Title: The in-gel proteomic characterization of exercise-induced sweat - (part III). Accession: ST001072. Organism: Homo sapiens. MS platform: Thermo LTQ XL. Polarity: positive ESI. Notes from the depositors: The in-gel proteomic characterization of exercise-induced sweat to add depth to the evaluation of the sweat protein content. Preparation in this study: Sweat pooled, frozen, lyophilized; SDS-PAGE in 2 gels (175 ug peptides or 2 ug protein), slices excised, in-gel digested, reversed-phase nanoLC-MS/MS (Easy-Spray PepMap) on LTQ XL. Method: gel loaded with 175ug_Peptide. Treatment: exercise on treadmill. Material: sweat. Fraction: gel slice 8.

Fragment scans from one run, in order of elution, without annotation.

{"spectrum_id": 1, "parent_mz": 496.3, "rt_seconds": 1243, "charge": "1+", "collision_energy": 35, "peakList": [[453.4, 999], [479.2, 822], [478.0, 725], [339.1, 291], [255.1, 215], [326.1, 213], [381.3, 204], [402.8, 131], [461.3, 126], [486.8, 102], [460.0, 92], [311.2, 90], [268.2, 78], [452.1, 75], [382.1, 75], [424.3, 73], [451.0, 67], [401.8, 66]]}

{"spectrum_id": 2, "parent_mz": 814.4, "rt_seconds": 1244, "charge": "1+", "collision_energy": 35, "peakList": [[513.4, 999], [796.0, 53], [628.5, 38], [496.4, 21], [699.8, 20], [797.6, 17], [796.9, 13], [495.3, 12], [786.4, 11], [779.4, 11]]}

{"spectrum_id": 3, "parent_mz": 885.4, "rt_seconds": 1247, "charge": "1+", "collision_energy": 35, "peakList": [[513.3, 999], [866.8, 57], [867.5, 51], [496.5, 25], [770.6, 25], [868.4, 22], [628.3, 20], [771.3, 19], [848.5, 16], [825.3, 14], [748.8, 13], [711.5, 12], [495.4, 11], [339.2, 11], [824.5, 10], [453.4, 10]]}

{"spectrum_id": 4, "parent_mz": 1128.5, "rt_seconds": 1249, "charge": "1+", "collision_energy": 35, "peakList": [[513.4, 999], [1110.5, 906], [1111.7, 64], [999.2, 63], [999.8, 24], [1013.7, 24], [628.5, 22], [496.4, 20], [992.2, 18], [495.5, 18], [885.7, 15], [1092.3, 15], [1014.5, 13], [883.6, 12], [1064.7, 12], [982.3, 12], [453.1, 11], [772.1, 11]]}

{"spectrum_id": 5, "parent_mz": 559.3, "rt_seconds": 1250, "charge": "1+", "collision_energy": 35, "peakList": [[499.3, 999], [541.1, 270], [440.3, 118], [479.2, 78], [517.3, 76], [542.1, 71], [550.0, 45], [539.3, 44], [219.1, 36], [444.8, 31], [428.3, 29], [464.9, 27], [521.3, 27], [522.8, 25], [500.3, 23], [524.4, 23], [318.2, 20], [481.2, 19]]}

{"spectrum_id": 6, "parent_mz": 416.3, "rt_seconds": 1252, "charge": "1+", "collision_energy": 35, "peakList": [[399.2, 999], [398.0, 839], [381.3, 578], [175.2, 409], [328.1, 282], [229.2, 205], [321.6, 136], [158.1, 129], [327.1, 110], [382.2, 87], [374.9, 83], [371.5, 83], [388.1, 74], [372.9, 69], [322.9, 67], [380.1, 62], [386.0, 57], [215.2, 57]]}

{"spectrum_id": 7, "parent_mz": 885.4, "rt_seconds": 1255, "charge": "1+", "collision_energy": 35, "peakList": [[513.4, 999], [867.3, 92], [770.7, 38], [866.3, 34], [868.4, 28], [496.4, 23], [495.1, 20], [849.1, 15], [311.2, 14], [453.4, 14], [628.4, 14], [791.2, 13], [865.3, 10]]}

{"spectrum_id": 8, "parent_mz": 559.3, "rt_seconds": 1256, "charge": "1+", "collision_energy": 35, "peakList": [[499.2, 999], [541.5, 160], [540.6, 155], [440.2, 90], [479.3, 71], [517.4, 65], [464.9, 63], [542.4, 47], [428.2, 39], [500.2, 39], [524.2, 38], [539.2, 33], [550.6, 31], [521.1, 30], [465.9, 25], [523.0, 21], [219.2, 19], [444.9, 18]]}

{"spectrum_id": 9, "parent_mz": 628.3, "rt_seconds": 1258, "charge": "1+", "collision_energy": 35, "peakList": [[513.4, 999], [609.7, 106], [610.5, 85], [618.8, 46], [592.3, 46], [617.9, 22], [598.0, 20], [591.4, 20], [611.4, 19], [608.9, 17], [533.8, 17], [416.3, 15], [568.2, 14], [534.9, 13], [590.2, 13], [619.5, 12], [495.6, 12], [588.5, 12]]}

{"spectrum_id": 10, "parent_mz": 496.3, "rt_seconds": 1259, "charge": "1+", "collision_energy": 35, "peakList": [[453.5, 999], [477.8, 802], [479.3, 655], [478.6, 440], [326.1, 329], [255.1, 288], [339.2, 286], [381.3, 250], [452.7, 205], [451.3, 161], [461.2, 142], [382.2, 132], [311.3, 111], [460.0, 107], [468.4, 92], [402.3, 86], [402.9, 76], [366.2, 75]]}

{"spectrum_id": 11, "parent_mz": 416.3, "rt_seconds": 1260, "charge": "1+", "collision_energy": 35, "peakList": [[399.2, 999], [398.0, 901], [381.2, 631], [175.1, 429], [328.0, 270], [229.1, 202], [397.4, 130], [158.1, 104], [327.2, 95], [215.1, 89], [197.0, 87], [321.9, 85], [379.9, 70], [382.3, 68], [171.0, 62], [186.2, 50], [373.0, 49], [374.9, 49]]}

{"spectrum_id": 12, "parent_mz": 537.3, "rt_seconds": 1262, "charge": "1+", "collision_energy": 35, "peakList": [[519.2, 999], [477.3, 448], [381.3, 193], [520.3, 61], [493.4, 32], [478.2, 23], [443.0, 19], [527.6, 16], [282.2, 12], [528.7, 12], [517.0, 11], [363.2, 11], [500.9, 11], [406.2, 10], [507.2, 10]]}

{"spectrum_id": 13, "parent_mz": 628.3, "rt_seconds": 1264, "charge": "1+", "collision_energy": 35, "peakList": [[513.4, 999], [609.7, 102], [610.6, 74], [592.2, 47], [618.6, 31], [591.3, 27], [619.4, 19], [589.9, 18], [598.0, 17], [533.8, 16], [416.4, 14], [607.9, 14], [609.0, 14], [611.5, 14], [535.0, 12], [568.2, 12], [514.2, 11], [583.2, 10]]}

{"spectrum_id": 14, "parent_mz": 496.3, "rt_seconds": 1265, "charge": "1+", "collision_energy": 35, "peakList": [[453.3, 999], [479.1, 799], [478.1, 654], [477.4, 282], [326.1, 239], [381.2, 219], [255.1, 184], [339.3, 179], [382.1, 107], [461.4, 105], [268.1, 102], [402.0, 99], [403.0, 92], [459.7, 91], [468.4, 90], [311.2, 88], [460.6, 87], [486.8, 72]]}

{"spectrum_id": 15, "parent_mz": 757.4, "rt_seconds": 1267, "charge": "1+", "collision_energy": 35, "peakList": [[513.3, 999], [739.4, 207], [738.6, 169], [643.2, 107], [642.5, 61], [720.7, 60], [721.5, 45], [737.2, 42], [696.7, 40], [740.4, 32], [729.6, 32], [628.4, 26], [713.1, 24], [607.2, 24], [697.7, 23], [726.0, 22], [496.3, 21], [747.0, 21]]}

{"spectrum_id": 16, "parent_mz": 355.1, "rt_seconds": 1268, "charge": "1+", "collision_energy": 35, "peakList": [[267.0, 999], [337.0, 519], [336.3, 126], [270.1, 114], [309.1, 106], [338.0, 94], [285.1, 87], [284.5, 52], [339.0, 47], [327.1, 41], [213.0, 33], [311.1, 33], [226.1, 32], [354.8, 28], [281.1, 25], [310.3, 25], [269.2, 22], [298.1, 21]]}

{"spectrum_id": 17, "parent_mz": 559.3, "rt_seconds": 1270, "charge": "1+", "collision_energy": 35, "peakList": [[499.3, 999], [541.0, 248], [541.9, 136], [440.2, 126], [517.3, 94], [464.8, 74], [479.2, 62], [538.9, 44], [428.4, 39], [523.0, 38], [445.1, 37], [219.1, 36], [539.9, 35], [524.5, 33], [500.2, 32], [550.4, 27], [303.2, 26], [465.9, 25]]}

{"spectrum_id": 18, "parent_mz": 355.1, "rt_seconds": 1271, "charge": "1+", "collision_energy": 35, "peakList": [[267.0, 999], [337.0, 482], [284.7, 127], [270.1, 107], [308.9, 106], [336.3, 86], [338.0, 67], [298.2, 58], [339.1, 46], [311.1, 45], [354.9, 40], [226.1, 39], [260.8, 33], [327.2, 30], [309.9, 28], [314.0, 25], [335.0, 22], [326.1, 22]]}

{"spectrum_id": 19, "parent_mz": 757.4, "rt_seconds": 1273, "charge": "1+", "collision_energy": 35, "peakList": [[513.5, 999], [739.3, 185], [738.6, 162], [721.0, 119], [642.7, 82], [740.0, 78], [643.3, 47], [737.1, 36], [621.0, 33], [607.4, 29], [713.1, 26], [696.7, 25], [729.6, 25], [708.5, 23], [726.9, 20], [662.7, 19], [624.9, 18], [710.8, 18]]}

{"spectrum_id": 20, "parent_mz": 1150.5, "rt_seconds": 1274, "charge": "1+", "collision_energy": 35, "peakList": [[1132.6, 999], [535.4, 288], [994.3, 226], [1131.8, 193], [1114.3, 143], [517.3, 130], [976.4, 115], [1035.8, 86], [638.4, 68], [513.3, 68], [1128.1, 62], [1021.6, 61], [1090.5, 59], [1115.5, 59], [1133.7, 58], [1107.7, 56], [475.3, 53], [1130.5, 50]]}

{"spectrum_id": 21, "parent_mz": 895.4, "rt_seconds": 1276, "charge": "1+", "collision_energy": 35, "peakList": [[513.5, 999], [876.7, 740], [780.9, 666], [877.5, 613], [849.7, 266], [495.4, 257], [867.6, 253], [859.3, 154], [858.5, 149], [800.6, 130], [864.1, 107], [874.7, 98], [856.4, 88], [865.2, 84], [781.9, 81], [878.5, 80], [539.2, 80], [863.3, 74]]}

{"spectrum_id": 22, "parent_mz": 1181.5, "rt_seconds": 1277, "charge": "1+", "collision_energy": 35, "peakList": [[1163.6, 999], [1162.7, 458], [1119.3, 278], [1144.9, 208], [1158.8, 154], [1103.4, 125], [1159.7, 114], [1145.7, 86], [513.4, 82], [1164.9, 81], [1153.4, 75], [1011.4, 73], [1134.7, 72], [926.1, 70], [983.1, 66], [1137.4, 66], [1130.5, 65], [1044.5, 65]]}

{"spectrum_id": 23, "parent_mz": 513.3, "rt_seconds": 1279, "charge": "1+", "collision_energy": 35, "peakList": [[496.3, 999], [495.2, 599], [339.2, 380], [311.2, 338], [268.0, 331], [453.2, 319], [175.1, 297], [479.4, 184], [356.2, 132], [478.5, 83], [155.0, 82], [326.3, 78], [338.3, 76], [255.1, 70], [416.2, 56], [186.1, 50], [399.0, 49], [381.3, 46]]}

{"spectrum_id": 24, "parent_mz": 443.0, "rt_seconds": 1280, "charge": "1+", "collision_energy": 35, "peakList": [[425.0, 999], [424.3, 606], [266.0, 445], [426.0, 437], [265.0, 169], [200.0, 160], [349.0, 152], [433.9, 106], [443.0, 100], [406.8, 95], [329.0, 91], [307.0, 84], [423.0, 83], [400.2, 79], [336.1, 78], [399.2, 76], [432.9, 71], [234.2, 63]]}

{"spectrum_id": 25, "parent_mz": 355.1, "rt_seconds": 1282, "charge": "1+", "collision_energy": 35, "peakList": [[267.1, 999], [337.0, 494], [285.0, 136], [336.3, 130], [309.0, 110], [270.1, 102], [337.9, 81], [354.8, 59], [339.0, 36], [327.1, 35], [298.0, 32], [261.0, 30], [213.2, 30], [284.1, 28], [226.1, 25], [283.0, 25], [334.7, 25], [297.1, 25]]}

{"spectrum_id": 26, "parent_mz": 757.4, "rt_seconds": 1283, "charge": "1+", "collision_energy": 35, "peakList": [[513.3, 999], [738.7, 204], [739.6, 181], [643.0, 155], [721.0, 92], [737.2, 37], [696.5, 36], [697.5, 33], [662.8, 28], [740.6, 28], [693.6, 25], [736.0, 24], [712.9, 23], [496.4, 23], [644.0, 22], [699.4, 20], [624.6, 19], [711.0, 19]]}

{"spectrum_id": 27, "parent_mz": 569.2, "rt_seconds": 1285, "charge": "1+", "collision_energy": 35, "peakList": [[509.3, 999], [551.2, 631], [508.4, 155], [550.4, 92], [559.9, 91], [454.8, 78], [533.1, 67], [474.7, 63], [549.8, 53], [475.5, 49], [534.1, 45], [525.0, 41], [539.2, 41], [548.8, 32], [552.5, 31], [524.1, 31], [531.1, 27], [328.2, 25]]}

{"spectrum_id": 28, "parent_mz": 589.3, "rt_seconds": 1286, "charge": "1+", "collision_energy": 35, "peakList": [[571.0, 999], [572.3, 455], [579.6, 400], [553.0, 228], [474.9, 172], [545.0, 169], [580.5, 129], [570.2, 109], [495.0, 99], [529.2, 76], [496.0, 67], [573.3, 67], [554.3, 63], [559.7, 54], [528.4, 52], [561.8, 47], [476.0, 42], [568.8, 42]]}

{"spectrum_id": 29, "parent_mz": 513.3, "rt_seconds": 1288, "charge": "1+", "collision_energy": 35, "peakList": [[496.3, 999], [495.3, 691], [339.2, 437], [175.1, 345], [268.0, 315], [311.2, 310], [453.4, 275], [479.3, 218], [356.2, 132], [338.5, 114], [494.5, 107], [155.0, 80], [255.3, 72], [326.2, 68], [416.3, 68], [451.3, 60], [478.3, 60], [381.3, 52]]}

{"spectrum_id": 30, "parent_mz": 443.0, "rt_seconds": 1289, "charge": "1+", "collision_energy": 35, "peakList": [[425.0, 999], [266.0, 604], [426.2, 233], [424.1, 215], [265.0, 189], [200.1, 174], [399.0, 154], [407.1, 147], [348.9, 121], [442.7, 109], [415.1, 81], [323.0, 78], [336.2, 69], [422.8, 59], [406.2, 53], [232.0, 49], [267.1, 47], [306.8, 45]]}

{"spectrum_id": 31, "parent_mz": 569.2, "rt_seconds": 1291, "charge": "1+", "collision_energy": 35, "peakList": [[509.3, 999], [551.3, 422], [550.5, 261], [508.7, 210], [454.9, 141], [552.0, 105], [474.9, 103], [532.7, 93], [560.0, 87], [533.5, 64], [548.9, 57], [539.3, 50], [522.9, 45], [525.3, 38], [475.9, 33], [559.1, 30], [568.9, 30], [432.8, 30]]}

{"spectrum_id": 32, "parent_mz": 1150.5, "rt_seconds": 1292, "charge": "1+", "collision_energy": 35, "peakList": [[1132.5, 999], [994.5, 293], [535.3, 245], [976.4, 233], [1114.0, 224], [1133.3, 170], [475.2, 148], [1114.8, 117], [517.3, 106], [650.4, 97], [1090.5, 88], [1106.6, 70], [1035.6, 67], [907.6, 61], [379.0, 57], [1072.3, 49], [774.9, 48], [1072.9, 45]]}

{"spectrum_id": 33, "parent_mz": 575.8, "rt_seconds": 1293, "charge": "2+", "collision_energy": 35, "peakList": [[515.2, 999], [557.7, 941], [513.4, 660], [566.7, 625], [557.0, 576], [638.3, 569], [516.3, 393], [558.5, 334], [504.2, 288], [556.1, 168], [480.9, 165], [539.1, 161], [531.1, 152], [481.9, 151], [539.9, 144], [461.8, 142], [567.4, 140], [555.2, 140]]}

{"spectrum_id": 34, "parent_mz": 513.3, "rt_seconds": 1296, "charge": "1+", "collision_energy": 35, "peakList": [[496.3, 999], [495.2, 768], [339.1, 403], [268.1, 384], [311.2, 374], [453.3, 351], [175.0, 349], [479.4, 239], [356.2, 142], [416.4, 88], [478.4, 88], [155.1, 85], [338.3, 81], [255.2, 77], [381.3, 68], [418.8, 60], [451.3, 53], [226.1, 50]]}

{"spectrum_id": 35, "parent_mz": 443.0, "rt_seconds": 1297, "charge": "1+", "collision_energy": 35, "peakList": [[266.0, 999], [425.0, 975], [426.0, 681], [200.1, 356], [424.3, 337], [265.0, 273], [323.0, 182], [442.8, 140], [349.0, 134], [399.0, 123], [407.0, 114], [336.2, 113], [232.1, 109], [328.9, 79], [422.8, 77], [433.5, 64], [400.2, 55], [398.1, 53]]}

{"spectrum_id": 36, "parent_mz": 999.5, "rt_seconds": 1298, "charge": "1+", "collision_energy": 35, "peakList": [[513.4, 999], [980.9, 428], [982.7, 238], [981.9, 173], [884.6, 127], [962.2, 56], [929.6, 56], [885.3, 56], [963.1, 52], [782.6, 50], [950.3, 44], [939.3, 37], [863.5, 35], [941.9, 34], [958.5, 30], [910.0, 27], [983.5, 27], [938.3, 26]]}

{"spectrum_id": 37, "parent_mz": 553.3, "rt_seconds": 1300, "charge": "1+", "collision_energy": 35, "peakList": [[493.2, 999], [535.2, 499], [536.1, 439], [534.4, 242], [422.4, 211], [518.3, 172], [438.3, 152], [517.0, 114], [425.1, 95], [511.3, 88], [439.0, 84], [459.2, 74], [544.6, 65], [509.1, 62], [458.5, 60], [532.9, 57], [421.8, 56], [507.0, 50]]}

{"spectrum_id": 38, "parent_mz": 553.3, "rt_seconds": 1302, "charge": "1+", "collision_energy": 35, "peakList": [[493.2, 999], [535.0, 578], [536.1, 402], [422.2, 281], [518.2, 172], [438.3, 143], [534.1, 120], [517.1, 117], [458.9, 115], [439.0, 109], [533.0, 103], [543.6, 79], [553.4, 60], [425.0, 59], [508.4, 58], [482.2, 54], [509.3, 51], [496.4, 51]]}

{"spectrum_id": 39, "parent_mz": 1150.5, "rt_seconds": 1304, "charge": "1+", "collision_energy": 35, "peakList": [[1132.5, 999], [535.4, 377], [1114.4, 311], [994.5, 260], [976.5, 128], [475.5, 116], [517.3, 93], [1090.6, 82], [1115.6, 75], [1133.5, 70], [1035.2, 57], [620.4, 52], [638.3, 49], [1072.3, 45], [1125.5, 44], [1130.7, 44], [1042.8, 42], [977.2, 34]]}

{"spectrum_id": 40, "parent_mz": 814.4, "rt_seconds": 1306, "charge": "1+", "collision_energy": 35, "peakList": [[513.3, 999], [795.9, 63], [628.4, 33], [496.4, 25], [797.0, 24], [700.0, 18], [798.6, 16], [797.8, 12], [795.1, 11], [777.7, 11]]}

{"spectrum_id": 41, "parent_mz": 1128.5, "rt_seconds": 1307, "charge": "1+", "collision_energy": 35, "peakList": [[513.4, 999], [1110.5, 802], [1111.6, 48], [1091.8, 36], [999.6, 34], [1014.0, 32], [496.2, 30], [1101.3, 28], [954.6, 26], [495.3, 23], [1041.7, 19], [339.2, 18], [628.4, 15], [883.4, 12], [998.6, 11], [453.3, 11], [1090.4, 10], [514.0, 10]]}

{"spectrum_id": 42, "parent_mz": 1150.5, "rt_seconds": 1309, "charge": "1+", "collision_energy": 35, "peakList": [[1132.5, 999], [535.3, 245], [994.4, 216], [517.2, 101], [638.4, 97], [475.4, 92], [1131.9, 87], [1113.8, 86], [976.3, 85], [1096.6, 85], [1133.5, 81], [1090.6, 79], [1114.6, 71], [1115.4, 58], [379.4, 58], [1120.2, 57], [865.5, 55], [1035.8, 50]]}

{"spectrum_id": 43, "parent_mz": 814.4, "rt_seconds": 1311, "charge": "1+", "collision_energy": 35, "peakList": [[513.4, 999], [795.7, 58], [796.5, 41], [699.7, 29], [628.4, 29], [496.4, 26], [797.5, 26], [778.0, 15], [700.8, 14], [495.3, 14], [754.2, 13], [719.9, 13], [798.4, 12], [779.2, 11]]}

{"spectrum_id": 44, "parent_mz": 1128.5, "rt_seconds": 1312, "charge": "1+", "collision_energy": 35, "peakList": [[513.3, 999], [1110.5, 897], [999.5, 76], [495.6, 41], [1013.8, 32], [1111.6, 26], [628.3, 19], [1101.3, 19], [1103.7, 19], [885.5, 18], [1000.3, 17], [982.4, 16], [514.1, 16], [1083.5, 14], [1091.9, 14], [1093.5, 14], [958.5, 12], [399.6, 12]]}

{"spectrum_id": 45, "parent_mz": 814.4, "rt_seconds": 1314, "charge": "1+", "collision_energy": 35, "peakList": [[513.3, 999], [796.0, 78], [699.9, 35], [628.5, 32], [496.4, 31], [796.8, 26], [495.4, 15], [797.5, 13], [779.3, 13], [778.0, 13], [798.4, 13], [720.8, 11]]}

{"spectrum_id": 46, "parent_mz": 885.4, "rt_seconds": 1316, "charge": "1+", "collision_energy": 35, "peakList": [[513.3, 999], [866.8, 90], [867.6, 78], [770.8, 47], [869.4, 31], [496.4, 30], [849.2, 29], [868.4, 27], [770.2, 20], [628.5, 19], [610.5, 16], [818.9, 16], [857.4, 15], [848.5, 14], [711.2, 13], [859.8, 12], [790.7, 12], [825.1, 11]]}

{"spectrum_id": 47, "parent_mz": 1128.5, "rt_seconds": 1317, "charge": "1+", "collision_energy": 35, "peakList": [[513.4, 999], [1110.6, 778], [1109.9, 65], [999.7, 64], [628.5, 32], [1097.1, 32], [1013.5, 25], [1107.6, 19], [1089.2, 17], [495.7, 17], [1092.5, 16], [872.7, 15], [1079.5, 15], [1082.9, 15], [1105.1, 14], [1098.2, 14], [1093.6, 13], [1076.5, 13]]}

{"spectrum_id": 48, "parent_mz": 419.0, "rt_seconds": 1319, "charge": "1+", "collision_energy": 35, "peakList": [[401.0, 999], [400.3, 387], [324.9, 289], [402.0, 142], [403.1, 121], [418.8, 114], [383.1, 85], [375.0, 82], [305.0, 60], [399.3, 59], [377.8, 57], [356.0, 46], [330.1, 45], [409.5, 42], [361.3, 42], [376.1, 41], [390.1, 40], [382.2, 39]]}

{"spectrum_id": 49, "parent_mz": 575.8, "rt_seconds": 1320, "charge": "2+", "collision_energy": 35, "peakList": [[558.0, 999], [557.1, 586], [567.1, 431], [515.4, 407], [513.4, 371], [556.3, 258], [539.9, 239], [516.3, 223], [460.9, 209], [638.4, 194], [514.7, 187], [539.0, 179], [504.2, 163], [462.0, 152], [566.2, 140], [481.2, 132], [532.0, 129], [555.2, 129]]}

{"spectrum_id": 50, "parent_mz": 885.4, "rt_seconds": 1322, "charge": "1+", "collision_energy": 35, "peakList": [[513.3, 999], [866.7, 90], [770.9, 68], [867.5, 62], [868.7, 40], [496.5, 31], [848.4, 25], [859.8, 25], [628.3, 23], [849.3, 20], [770.2, 18], [839.2, 16], [824.6, 15], [831.1, 13], [846.7, 13], [852.4, 12], [840.8, 12], [495.5, 11]]}

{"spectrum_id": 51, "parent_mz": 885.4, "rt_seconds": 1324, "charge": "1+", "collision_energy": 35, "peakList": [[513.4, 999], [867.0, 150], [771.0, 40], [866.1, 38], [867.8, 34], [496.5, 34], [868.6, 29], [495.5, 24], [864.9, 23], [770.4, 21], [869.6, 20], [848.8, 20], [771.8, 19], [849.6, 17], [748.7, 16], [852.5, 15], [840.7, 14], [628.2, 14]]}

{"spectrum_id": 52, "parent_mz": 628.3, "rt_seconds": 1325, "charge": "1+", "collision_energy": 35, "peakList": [[513.4, 999], [610.1, 158], [611.2, 47], [591.8, 44], [609.0, 35], [592.6, 26], [533.7, 24], [618.0, 21], [619.1, 21], [514.1, 21], [534.8, 20], [590.1, 17], [416.4, 15], [607.8, 14], [584.0, 13], [437.9, 13], [567.9, 11]]}

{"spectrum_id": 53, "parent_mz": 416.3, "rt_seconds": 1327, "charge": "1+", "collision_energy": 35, "peakList": [[397.9, 999], [399.2, 879], [381.2, 462], [328.0, 407], [175.1, 275], [379.9, 200], [321.7, 157], [229.0, 132], [352.0, 116], [327.2, 91], [415.9, 90], [396.7, 81], [158.0, 80], [382.4, 80], [329.1, 79], [375.0, 75], [388.1, 71], [170.6, 71]]}

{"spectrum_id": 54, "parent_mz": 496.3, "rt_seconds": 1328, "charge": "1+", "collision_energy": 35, "peakList": [[453.3, 999], [477.9, 913], [479.3, 770], [478.7, 290], [326.3, 265], [339.1, 236], [377.9, 236], [451.8, 193], [459.9, 192], [255.2, 184], [381.3, 176], [477.0, 155], [403.0, 151], [461.3, 150], [401.9, 131], [268.3, 126], [421.1, 122], [420.4, 95]]}

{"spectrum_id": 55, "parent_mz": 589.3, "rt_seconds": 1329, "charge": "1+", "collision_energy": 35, "peakList": [[571.1, 999], [572.2, 703], [570.4, 298], [580.1, 289], [553.0, 280], [474.9, 231], [545.1, 189], [494.8, 168], [495.9, 120], [579.2, 118], [529.6, 102], [553.9, 100], [573.3, 97], [559.6, 93], [568.9, 75], [543.0, 75], [555.2, 71], [561.4, 54]]}

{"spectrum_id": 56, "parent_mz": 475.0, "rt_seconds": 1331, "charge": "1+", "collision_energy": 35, "peakList": [[457.9, 999], [457.0, 874], [456.2, 388], [266.1, 195], [295.9, 173], [380.9, 141], [431.0, 113], [438.7, 107], [361.1, 104], [378.4, 96], [297.7, 77], [428.9, 76], [474.7, 75], [433.6, 66], [465.7, 64], [360.1, 62], [398.3, 61], [446.1, 59]]}

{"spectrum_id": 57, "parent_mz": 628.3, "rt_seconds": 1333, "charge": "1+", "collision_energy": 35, "peakList": [[513.4, 999], [610.0, 204], [611.1, 58], [592.3, 48], [609.0, 32], [533.9, 32], [619.0, 30], [607.8, 26], [514.3, 23], [583.7, 20], [595.9, 16], [534.8, 15], [598.1, 14], [591.5, 14], [584.8, 14], [589.5, 13], [582.1, 13], [568.3, 13]]}

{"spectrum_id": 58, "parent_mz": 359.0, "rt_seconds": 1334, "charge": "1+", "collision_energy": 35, "peakList": [[340.9, 999], [175.0, 251], [324.2, 156], [358.9, 138], [342.1, 122], [340.2, 111], [314.9, 67], [270.2, 63], [339.0, 60], [269.3, 52], [318.0, 50], [158.1, 49], [327.1, 48], [265.0, 48], [268.5, 46], [323.3, 43], [279.1, 41], [331.0, 37]]}

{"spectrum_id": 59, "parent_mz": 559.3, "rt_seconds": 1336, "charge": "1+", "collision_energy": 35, "peakList": [[499.2, 999], [541.1, 800], [522.9, 231], [542.1, 223], [444.9, 152], [464.9, 127], [440.4, 123], [539.1, 121], [540.3, 119], [514.9, 108], [520.9, 105], [517.3, 89], [479.2, 84], [465.8, 77], [303.1, 63], [524.0, 61], [550.3, 60], [423.0, 56]]}

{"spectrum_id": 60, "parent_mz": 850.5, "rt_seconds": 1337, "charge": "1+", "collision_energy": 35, "peakList": [[831.9, 999], [735.8, 621], [814.4, 268], [832.9, 245], [813.6, 233], [608.4, 221], [831.0, 119], [821.9, 97], [790.2, 97], [803.6, 87], [736.9, 81], [755.8, 77], [833.7, 74], [421.4, 71], [786.2, 71], [793.1, 66], [714.9, 64], [625.0, 62]]}

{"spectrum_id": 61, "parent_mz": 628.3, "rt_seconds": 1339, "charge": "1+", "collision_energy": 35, "peakList": [[513.4, 999], [609.9, 183], [610.9, 80], [591.9, 54], [607.8, 37], [608.8, 26], [618.1, 24], [584.0, 23], [568.5, 23], [534.0, 23], [534.9, 20], [589.6, 18], [597.6, 16], [514.1, 13], [438.3, 13], [598.6, 13], [592.8, 13], [554.6, 12]]}

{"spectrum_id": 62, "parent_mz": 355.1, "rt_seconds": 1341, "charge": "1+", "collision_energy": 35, "peakList": [[267.0, 999], [336.9, 485], [284.9, 107], [338.0, 71], [309.2, 61], [270.1, 54], [354.8, 44], [326.9, 42], [339.1, 23], [310.2, 23], [298.1, 20], [261.0, 18], [319.1, 18], [326.1, 17], [213.1, 15], [269.1, 15], [295.1, 14], [311.2, 14]]}

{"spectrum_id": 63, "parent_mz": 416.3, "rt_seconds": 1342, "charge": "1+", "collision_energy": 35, "peakList": [[399.2, 999], [398.0, 987], [381.1, 571], [328.1, 444], [175.1, 324], [379.9, 229], [229.1, 197], [326.9, 164], [322.0, 141], [158.1, 116], [416.6, 106], [371.8, 94], [322.9, 93], [382.1, 88], [375.0, 79], [346.2, 74], [372.6, 65], [171.0, 62]]}

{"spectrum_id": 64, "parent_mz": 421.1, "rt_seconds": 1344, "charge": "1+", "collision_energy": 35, "peakList": [[210.1, 999], [403.0, 721], [404.0, 460], [402.3, 285], [377.0, 117], [307.0, 57], [327.1, 55], [385.7, 41], [411.7, 39], [344.7, 38], [392.2, 36], [287.9, 35], [375.1, 34], [377.8, 32], [362.4, 32], [326.4, 31], [384.9, 30], [348.2, 30]]}

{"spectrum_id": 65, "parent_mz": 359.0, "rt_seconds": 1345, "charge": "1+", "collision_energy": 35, "peakList": [[341.0, 999], [175.1, 171], [340.4, 152], [342.1, 152], [358.7, 121], [324.3, 94], [330.3, 61], [317.9, 54], [270.3, 50], [339.0, 50], [326.9, 45], [265.0, 44], [279.0, 43], [322.7, 42], [269.3, 40], [343.0, 33], [323.4, 30], [313.0, 27]]}

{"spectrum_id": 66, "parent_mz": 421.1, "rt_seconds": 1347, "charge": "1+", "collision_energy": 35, "peakList": [[210.0, 999], [403.0, 698], [404.0, 433], [402.4, 240], [376.6, 93], [420.7, 78], [327.1, 76], [384.7, 57], [349.1, 49], [392.4, 45], [401.1, 38], [358.9, 36], [335.7, 35], [387.0, 34], [363.2, 34], [379.7, 34], [288.0, 34], [382.9, 34]]}

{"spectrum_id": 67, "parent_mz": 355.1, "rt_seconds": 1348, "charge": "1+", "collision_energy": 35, "peakList": [[267.0, 999], [337.0, 427], [285.0, 128], [336.3, 69], [337.8, 64], [339.0, 61], [270.1, 52], [319.0, 48], [309.0, 48], [327.1, 42], [310.1, 29], [355.0, 29], [279.0, 25], [284.2, 25], [260.9, 24], [311.0, 24], [298.0, 20], [335.2, 20]]}

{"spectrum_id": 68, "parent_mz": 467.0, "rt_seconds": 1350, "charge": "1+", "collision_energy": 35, "peakList": [[450.0, 999], [449.0, 598], [431.0, 177], [448.1, 94], [372.8, 68], [395.0, 64], [447.0, 60], [353.1, 59], [358.0, 37], [406.1, 37], [423.5, 36], [394.2, 30], [438.3, 30], [466.7, 24], [430.2, 22], [446.1, 22], [289.9, 21], [425.9, 20]]}

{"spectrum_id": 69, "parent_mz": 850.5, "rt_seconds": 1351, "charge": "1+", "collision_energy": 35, "peakList": [[831.8, 999], [832.5, 980], [735.8, 885], [608.5, 504], [813.7, 400], [831.1, 303], [803.8, 252], [814.5, 240], [713.8, 223], [830.2, 198], [833.2, 196], [822.5, 189], [737.0, 155], [537.4, 155], [790.4, 149], [722.9, 132], [699.8, 124], [755.6, 121]]}

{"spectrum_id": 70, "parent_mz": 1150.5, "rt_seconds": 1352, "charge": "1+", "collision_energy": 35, "peakList": [[1133.5, 999], [1132.6, 907], [535.3, 293], [1036.6, 128], [976.5, 125], [994.5, 122], [517.4, 105], [476.2, 89], [1114.7, 84], [907.5, 79], [1134.6, 72], [1105.0, 68], [1021.4, 68], [1115.7, 66], [650.3, 66], [1072.8, 61], [475.4, 59], [905.2, 57]]}

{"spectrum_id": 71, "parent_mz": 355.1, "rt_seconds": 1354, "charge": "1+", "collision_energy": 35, "peakList": [[266.9, 999], [337.0, 440], [284.9, 97], [270.1, 79], [309.0, 72], [336.3, 65], [337.9, 60], [318.9, 42], [339.0, 40], [261.0, 33], [311.0, 28], [354.9, 23], [327.1, 23], [284.2, 22], [310.0, 21], [241.2, 19], [334.8, 19], [269.0, 17]]}

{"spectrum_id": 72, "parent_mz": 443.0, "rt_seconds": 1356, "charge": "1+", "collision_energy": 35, "peakList": [[266.0, 999], [426.0, 415], [200.0, 359], [265.0, 308], [425.0, 255], [323.0, 146], [336.1, 105], [232.0, 90], [156.0, 63], [424.1, 63], [267.1, 26], [423.0, 26], [384.0, 25], [234.2, 23], [352.0, 21], [178.1, 20], [409.7, 19], [334.1, 19]]}

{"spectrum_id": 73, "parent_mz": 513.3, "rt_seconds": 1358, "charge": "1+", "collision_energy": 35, "peakList": [[496.3, 999], [495.2, 813], [339.2, 334], [453.2, 323], [311.3, 295], [175.1, 289], [268.1, 259], [479.3, 178], [356.2, 132], [494.3, 120], [478.4, 99], [338.3, 84], [155.1, 60], [399.1, 57], [255.2, 56], [418.9, 55], [468.2, 48], [451.3, 48]]}

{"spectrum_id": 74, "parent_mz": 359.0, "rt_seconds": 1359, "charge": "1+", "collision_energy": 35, "peakList": [[341.0, 999], [342.2, 246], [175.1, 162], [324.2, 159], [340.2, 128], [358.9, 83], [315.1, 64], [323.2, 59], [158.0, 50], [270.2, 42], [330.9, 36], [269.1, 32], [339.0, 31], [318.0, 31], [271.0, 27], [306.2, 25], [279.0, 24], [299.1, 23]]}
